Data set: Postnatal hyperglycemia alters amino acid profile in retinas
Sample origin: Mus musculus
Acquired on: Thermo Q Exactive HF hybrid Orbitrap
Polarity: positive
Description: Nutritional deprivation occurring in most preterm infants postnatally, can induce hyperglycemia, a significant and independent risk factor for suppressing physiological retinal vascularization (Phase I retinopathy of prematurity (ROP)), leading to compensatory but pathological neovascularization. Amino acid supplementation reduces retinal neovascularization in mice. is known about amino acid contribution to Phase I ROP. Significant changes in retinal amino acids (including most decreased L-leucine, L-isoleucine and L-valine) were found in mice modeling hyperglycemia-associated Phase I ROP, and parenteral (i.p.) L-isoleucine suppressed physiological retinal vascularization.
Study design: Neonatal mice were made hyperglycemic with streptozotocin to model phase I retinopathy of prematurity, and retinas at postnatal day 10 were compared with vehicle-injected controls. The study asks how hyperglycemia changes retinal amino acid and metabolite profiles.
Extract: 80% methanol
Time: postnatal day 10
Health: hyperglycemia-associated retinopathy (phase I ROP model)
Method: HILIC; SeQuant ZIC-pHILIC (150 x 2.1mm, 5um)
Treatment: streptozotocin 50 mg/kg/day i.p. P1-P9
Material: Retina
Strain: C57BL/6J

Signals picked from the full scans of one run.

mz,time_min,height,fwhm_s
136.0870,6.60,6.9e4,19
317.0174,6.60,6.6e4,18
283.1396,6.60,5.3e4,22
105.0744,6.60,4.7e4,64
268.0617,6.60,3.4e4,16
166.1232,6.62,2.4e5,7
158.0811,6.62,2.3e5,20
250.0505,6.62,1.4e5,19
533.1100,6.62,7.7e4,12
141.0359,6.62,6.5e4,18
486.0761,6.62,5.8e4,12
322.1021,6.62,5.8e4,13
248.0638,6.62,5.5e4,15
174.0759,6.62,5.0e4,18
242.0065,6.62,3.2e4,20
188.0373,6.62,3.2e4,18
478.1464,6.65,2.8e5,15
511.1284,6.65,9.3e4,10
137.0684,6.65,8.5e4,9
468.0657,6.65,8.5e4,10
174.0193,6.65,3.8e4,16
438.1326,6.65,3.7e4,10
142.0629,6.65,3.2e4,16
267.0583,6.67,3.2e5,16
298.1141,6.67,2.4e5,18
134.0270,6.67,1.4e5,20
181.0526,6.67,1.1e5,15
413.1235,6.67,9.9e4,19
105.0427,6.67,9.8e4,129
205.0639,6.67,7.1e4,17
318.1906,6.67,6.3e4,22
320.0960,6.67,4.3e4,12
561.0873,6.67,3.7e4,13
479.0519,6.67,3.6e4,16
120.1044,6.69,2.5e5,7
300.1202,6.69,1.4e5,18
432.1377,6.69,5.0e4,10
250.1043,6.69,4.4e4,16
454.1194,6.72,4.0e5,15
120.0568,6.72,3.5e5,6
276.1801,6.72,3.1e5,22
152.0375,6.72,2.4e5,19
330.0592,6.72,1.8e5,22
190.1071,6.72,1.6e5,77
194.0842,6.72,1.2e5,36
257.0585,6.72,1.1e5,18
240.0320,6.72,1.0e5,18
166.1641,6.72,9.2e4,7
167.0494,6.72,8.9e4,14
212.0381,6.72,8.7e4,13
449.0094,6.72,7.7e4,15
182.0479,6.72,6.8e4,26
404.2176,6.72,6.1e4,20
464.1468,6.72,5.9e4,16
214.0641,6.72,5.3e4,22
105.0702,6.72,5.0e4,14
279.0405,6.72,4.7e4,16
476.1012,6.72,4.3e4,16
121.0650,6.72,4.0e4,19
213.0942,6.72,4.0e4,33
187.1074,6.72,4.0e4,33
70.0658,6.72,3.9e4,30
410.1552,6.72,3.7e4,16
127.0503,6.72,3.7e4,13
258.1696,6.72,3.6e4,15
698.1882,6.72,3.5e4,9
169.0941,6.72,3.2e4,7
236.1489,6.72,3.2e4,16
331.1282,6.75,2.0e5,15
331.1647,6.75,2.0e5,12
377.1736,6.75,1.9e5,18
341.1921,6.75,7.2e4,10
188.0315,6.75,6.8e4,14
145.0840,6.75,6.4e4,18
159.1126,6.75,5.8e4,14
105.0662,6.75,5.4e4,16
371.0320,6.75,5.2e4,21
198.0952,6.75,4.9e4,12
353.1465,6.75,4.7e4,10
403.0967,6.75,4.6e4,10
77.0389,6.75,3.3e4,15
120.0574,6.77,4.1e5,11
176.0704,6.77,2.0e5,13
167.0508,6.77,1.3e5,16
166.0085,6.77,1.1e5,19
174.1064,6.77,5.3e4,17
269.0738,6.77,5.0e4,13
275.1708,6.77,3.5e4,13
188.0679,6.80,2.5e5,16
137.1031,6.80,1.4e5,7
244.0631,6.80,1.2e5,12
251.1246,6.80,8.1e4,13
158.0897,6.80,7.2e4,17
124.0854,6.80,7.1e4,16
119.0731,6.80,5.4e4,13
161.1071,6.80,5.4e4,13
324.1059,6.80,4.8e4,16
245.1492,6.80,3.9e4,41
210.0498,6.82,4.0e5,24
167.0834,6.82,3.9e5,16
137.1327,6.82,3.2e5,6
190.0859,6.82,2.8e5,17
128.1014,6.82,2.8e5,17
149.0231,6.82,2.2e5,19
223.0337,6.82,2.2e5,20
91.0548,6.82,1.5e5,20
217.1396,6.82,1.0e5,17
148.0754,6.82,1.0e5,16
152.1072,6.82,9.5e4,16
140.0792,6.82,8.4e4,19
294.1541,6.82,7.8e4,28
93.0704,6.82,6.0e4,20
489.0854,6.82,5.5e4,12
102.0467,6.82,5.1e4,12
317.1160,6.82,5.0e4,14
136.8514,6.82,4.8e4,22
72.0451,6.82,3.2e4,19
111.0814,6.84,2.6e5,18
366.1307,6.84,2.3e5,14
160.0246,6.84,1.7e5,28
138.0191,6.84,1.1e5,14
227.1386,6.84,1.0e5,72
222.7950,6.84,9.6e4,11
212.0397,6.84,8.0e4,39
178.1174,6.84,6.1e4,16
232.0634,6.84,6.1e4,23
904.7781,6.84,6.1e4,11
294.9729,6.84,5.9e4,11
397.1103,6.84,5.6e4,15
461.6171,6.84,5.3e4,22
146.1651,6.84,4.9e4,19
190.0495,6.84,4.4e4,15
241.9918,6.84,4.2e4,23
100.5298,6.84,4.0e4,17
421.1375,6.84,3.8e4,11
303.1215,6.86,2.8e5,14
311.1481,6.86,2.0e5,16
176.0718,6.86,1.7e5,19
370.1149,6.86,1.4e5,19
246.1331,6.86,1.1e5,18
169.0842,6.86,1.0e5,13
121.0780,6.86,9.2e4,16
231.1699,6.86,7.6e4,19
245.0157,6.86,7.0e4,18
212.1515,6.86,6.7e4,17
876.1159,6.86,6.5e4,8
214.0988,6.86,6.3e4,28
277.1833,6.86,5.6e4,22
231.0971,6.86,5.1e4,18
279.2512,6.86,4.9e4,23
313.1488,6.86,4.6e4,14
376.1577,6.86,4.2e4,14
102.0554,6.86,4.1e4,17
142.0862,6.86,4.0e4,60
133.8413,6.86,3.6e4,10
137.1037,6.89,2.4e5,16
160.0616,6.89,8.6e4,16
137.0681,6.89,7.1e4,20
220.0769,6.89,5.6e4,33
904.7633,6.89,5.3e4,19
628.3145,6.89,4.9e4,22
142.1226,6.89,3.6e4,12
83.0747,6.89,3.4e4,17
137.1528,6.89,3.1e4,8
159.0635,6.91,1.6e5,13
302.2192,6.91,1.4e5,14
359.0720,6.91,6.2e4,14
346.0881,6.91,6.0e4,17
136.0375,6.91,5.1e4,27
332.1316,6.91,3.6e4,17
226.1918,6.91,3.2e4,17
311.0396,6.93,2.8e5,18
119.0355,6.93,2.8e5,11
166.0503,6.93,2.3e5,21
94.0405,6.93,1.1e5,20
148.0392,6.93,8.2e4,28
307.1507,6.93,7.6e4,25
140.0106,6.93,7.2e4,13
353.4251,6.93,4.7e4,25
140.0533,6.93,4.5e4,10
138.0293,6.93,4.2e4,21
157.0776,6.93,3.6e4,26
138.0718,6.93,3.4e4,18
133.8404,6.93,3.3e4,23
274.0809,6.95,1.1e5,14
136.6029,6.95,8.6e4,19
137.4903,6.95,7.7e4,16
186.9349,6.95,3.4e4,30
110.0352,6.97,3.3e5,18
166.1238,6.97,2.8e5,6
296.0629,6.97,2.5e5,18
317.0476,6.97,1.0e5,10
475.2144,6.97,4.4e4,14
104.1073,6.97,3.9e4,13
128.0708,6.97,3.6e4,9
158.9916,6.99,1.6e5,21
120.0658,6.99,1.1e5,14
98.9846,6.99,1.1e5,17
294.9749,6.99,7.4e4,18
136.6058,6.99,6.5e4,20
120.1053,6.99,6.1e4,7
127.0155,6.99,5.9e4,23
297.0724,6.99,4.3e4,16
162.9841,6.99,4.1e4,21
302.2212,6.99,3.7e4,5
249.0899,6.99,3.4e4,10
136.9578,7.01,3.3e5,17
137.4874,7.01,6.2e4,21
130.9668,7.01,6.0e4,19
160.0390,7.01,3.9e4,14
146.0268,7.01,3.4e4,11
461.6219,7.01,3.3e4,10
228.1955,7.01,3.3e4,8
262.1159,7.01,3.2e4,10
226.1924,7.01,3.2e4,10
239.9936,7.04,6.6e4,21
206.0444,7.04,6.3e4,13
362.0852,7.04,4.6e4,20
386.1178,7.04,4.2e4,18
368.0700,7.04,3.7e4,8
364.1359,7.06,4.0e5,11
159.0647,7.06,1.0e5,9
401.2503,7.06,9.2e4,16
203.1023,7.06,8.8e4,15
137.4908,7.06,5.3e4,9
146.1651,7.06,4.7e4,14
140.0107,7.06,4.0e4,8
183.1854,7.06,3.8e4,23
208.0984,7.06,3.7e4,12
202.9912,7.08,8.3e4,11
148.0603,7.08,7.0e4,14
250.0422,7.08,5.0e4,12
186.1122,7.08,4.7e4,19
244.1111,7.08,4.6e4,15
136.9590,7.10,1.3e5,21
137.1620,7.10,5.9e4,9
223.0709,7.10,4.3e4,18
201.1230,7.10,4.1e4,16
180.0441,7.10,3.3e4,22
206.1020,7.12,2.9e5,16
269.1239,7.12,2.0e5,15
128.0708,7.12,4.0e4,36
139.0177,7.14,1.4e5,125
158.9922,7.14,7.7e4,6
250.0793,7.14,6.6e4,17
262.1102,7.14,3.8e4,18
158.0810,7.14,3.5e4,24
97.9919,7.14,3.4e4,26
126.0663,7.16,4.2e4,24
275.1570,7.18,2.1e5,13
139.0976,7.18,1.1e5,18
197.0779,7.18,8.1e4,9
228.0839,7.18,5.6e4,14
156.0766,7.18,5.3e4,54
174.0759,7.18,3.6e4,22
172.0965,7.21,1.1e5,27
317.1451,7.21,3.7e4,22
193.0945,7.23,5.7e4,24
216.0579,7.23,5.2e4,10
136.0620,7.25,1.2e5,34
176.0656,7.25,1.1e5,11
177.0877,7.25,7.1e4,19
233.9143,7.25,6.1e4,20
258.1080,7.25,4.9e4,17
73.0767,7.25,3.5e4,7
86.0829,7.25,3.1e4,5
188.1278,7.27,1.3e5,20
83.0222,7.27,6.0e4,9
239.1022,7.27,5.5e4,19
235.9125,7.27,5.0e4,21
139.0886,7.27,4.1e4,9
181.0393,7.30,4.4e4,21
154.0838,7.30,3.4e4,16
107.9672,7.32,3.4e5,11
427.1082,7.32,1.9e5,14
192.9440,7.32,9.4e4,11
148.9933,7.32,7.9e4,11
319.0541,7.32,7.5e4,14
261.0429,7.32,4.8e4,11
231.0736,7.32,3.6e4,9
404.0318,7.32,3.2e4,11
294.1078,7.32,3.1e4,12
132.0743,7.34,3.7e5,20
241.0790,7.34,3.2e5,14
121.0479,7.34,2.1e5,7
86.0824,7.34,6.4e4,18
210.0787,7.34,5.4e4,12
277.9215,7.34,3.9e4,8
217.0678,7.34,3.6e4,12
255.0946,7.34,3.5e4,17
343.1895,7.34,3.1e4,16
209.0917,7.36,1.9e5,18
204.1742,7.36,1.5e5,5
132.1297,7.39,4.0e5,6
122.0692,7.39,2.4e5,14
121.0966,7.39,2.3e5,6
132.0754,7.39,2.1e5,7
370.2331,7.39,5.9e4,14
102.0850,7.39,5.3e4,18
200.0453,7.39,3.9e4,14
174.1275,7.39,3.7e4,29
103.0636,7.39,3.7e4,16
285.2167,7.39,3.7e4,12
350.1917,7.41,1.3e5,12
139.0895,7.41,1.1e5,9
133.0990,7.41,9.8e4,18
139.1493,7.41,8.3e4,17
126.0775,7.41,7.6e4,16
78.0668,7.41,6.4e4,13
413.1411,7.41,5.5e4,19
86.1118,7.41,5.2e4,16
461.0251,7.41,5.0e4,10
264.1549,7.41,4.4e4,9
376.0472,7.43,3.1e5,13
243.1698,7.43,1.5e5,17
113.1077,7.43,8.6e4,110
184.0603,7.43,3.9e4,9
357.2088,7.43,3.8e4,10
245.1493,7.43,3.3e4,11
141.1231,7.43,3.1e4,14
173.1283,7.47,2.6e5,14
121.0957,7.47,1.7e5,9
644.1284,7.47,1.5e5,13
509.1603,7.47,1.4e5,8
410.1166,7.47,3.6e4,9
118.0501,7.49,3.7e4,22
203.3186,7.51,6.8e4,4
204.9315,7.51,6.4e4,6
126.0551,7.53,6.0e4,15
190.0821,7.56,3.4e5,12
202.1184,7.56,1.6e5,17
204.3338,7.56,9.6e4,16
200.0485,7.56,7.2e4,19
130.0228,7.56,7.0e4,17
115.1233,7.56,5.6e4,14
279.1335,7.56,5.1e4,24
102.0915,7.56,3.3e4,23
76.0763,7.58,2.3e5,16
206.1017,7.58,1.6e5,13
353.4220,7.58,4.2e4,13
83.0472,7.58,3.8e4,31
75.1004,7.58,3.6e4,39
130.0766,7.60,8.2e4,14
186.1124,7.60,7.7e4,13
78.2666,7.60,4.0e4,13
152.0567,7.60,3.3e4,10
110.0352,7.63,3.6e5,14
388.1347,7.63,1.9e5,19
233.1128,7.63,1.6e5,28
144.0655,7.63,1.0e5,14
203.9129,7.63,9.8e4,17
214.0990,7.63,8.3e4,11
133.0609,7.63,6.8e4,11
461.6206,7.63,6.1e4,30
133.8410,7.63,6.1e4,13
904.7630,7.63,6.0e4,19
203.9211,7.63,4.9e4,10
559.3875,7.63,3.6e4,14
168.0898,7.65,3.3e5,11
246.1080,7.65,3.0e5,11
114.0916,7.65,2.2e5,79
163.0729,7.65,1.6e5,14
529.1685,7.65,1.5e5,12
136.0638,7.65,1.3e5,13
480.1758,7.65,1.3e5,18
507.1866,7.65,1.1e5,11
300.1201,7.65,1.1e5,12
439.1930,7.65,8.7e4,20
269.3271,7.65,8.3e4,17
94.0405,7.65,7.5e4,18
212.1500,7.65,7.3e4,14
373.1636,7.65,7.1e4,11
203.3233,7.65,6.4e4,17
204.9262,7.65,6.2e4,12
357.1876,7.65,5.1e4,24
174.0759,7.65,4.9e4,11
204.2810,7.68,2.8e5,14
119.0353,7.68,2.2e5,14
203.9630,7.68,2.1e5,7
198.1962,7.68,2.0e5,43
380.1307,7.68,1.8e5,12
137.1328,7.68,1.8e5,13
106.0866,7.68,1.0e5,18
204.3343,7.68,9.8e4,6
102.0554,7.68,9.6e4,14
261.0876,7.68,9.1e4,11
162.1879,7.68,8.3e4,10
173.0919,7.68,7.2e4,23
268.8462,7.68,6.4e4,6
353.4255,7.68,6.3e4,31
204.0864,7.68,6.1e4,9
295.0839,7.68,5.6e4,17
203.9189,7.68,4.7e4,14
100.5292,7.68,4.5e4,18
83.0746,7.68,3.4e4,21
117.1026,7.70,1.2e5,11
130.0863,7.70,1.2e5,20
321.2017,7.70,9.7e4,12
581.1327,7.70,9.1e4,12
160.0617,7.70,6.5e4,14
